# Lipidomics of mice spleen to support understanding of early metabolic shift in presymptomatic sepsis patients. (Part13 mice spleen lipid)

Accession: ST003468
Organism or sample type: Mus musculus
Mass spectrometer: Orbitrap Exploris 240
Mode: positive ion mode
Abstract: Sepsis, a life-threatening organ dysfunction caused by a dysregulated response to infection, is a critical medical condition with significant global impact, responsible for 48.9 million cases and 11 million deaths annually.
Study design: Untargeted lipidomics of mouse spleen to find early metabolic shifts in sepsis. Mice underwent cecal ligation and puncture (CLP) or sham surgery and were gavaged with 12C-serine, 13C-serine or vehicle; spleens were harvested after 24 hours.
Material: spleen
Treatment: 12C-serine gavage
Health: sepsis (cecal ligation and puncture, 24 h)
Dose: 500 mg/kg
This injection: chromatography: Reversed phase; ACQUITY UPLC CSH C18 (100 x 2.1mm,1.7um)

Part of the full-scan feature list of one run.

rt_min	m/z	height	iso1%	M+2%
13.72	848.514	2.6e5	-	-
13.72	804.489	2.5e5	-	-
13.72	771.638	2.5e5	-	-
13.72	1401.301	2.3e5	-	-
13.73	704.619	1.7e6	51	-
13.73	690.603	1.7e6	46	-
13.73	892.679	1.2e6	60	21
13.73	613.462	9.2e5	40	-
13.73	1345.240	2.8e5	-	-
13.73	341.305	2.7e5	-	-
13.73	445.120	2.7e5	-	-
13.73	963.317	2.4e5	-	-
13.74	1339.189	1.0e6	94	86
13.74	950.325	9.2e5	95	-
13.74	1324.173	8.0e5	102	-
13.74	1338.186	7.2e5	-	-
13.74	978.352	6.4e5	78	-
13.74	964.336	5.7e5	77	-
13.74	565.567	4.5e5	-	-
13.74	1319.072	2.9e5	-	-
13.74	702.214	2.5e5	-	-
13.75	929.223	9.9e5	-	-
13.75	866.663	7.4e5	61	-
13.75	908.280	6.9e5	87	79
13.75	1209.279	5.2e5	90	-
13.75	688.583	4.0e5	-	-
13.75	730.657	3.2e5	-	-
13.75	964.780	3.1e5	73	-
13.75	716.642	2.9e5	-	-
13.75	1206.297	2.9e5	-	-
13.75	616.463	2.6e5	-	-
13.76	693.566	3.1e6	50	12
13.76	889.233	1.9e6	85	84
13.76	688.612	1.7e6	41	-
13.76	969.316	1.6e6	-	-
13.76	930.218	1.3e6	88	47
13.76	1447.159	1.2e6	105	81
13.76	1446.159	7.5e5	-	-
13.76	653.571	6.2e5	-	-
13.76	817.193	4.9e5	-	-
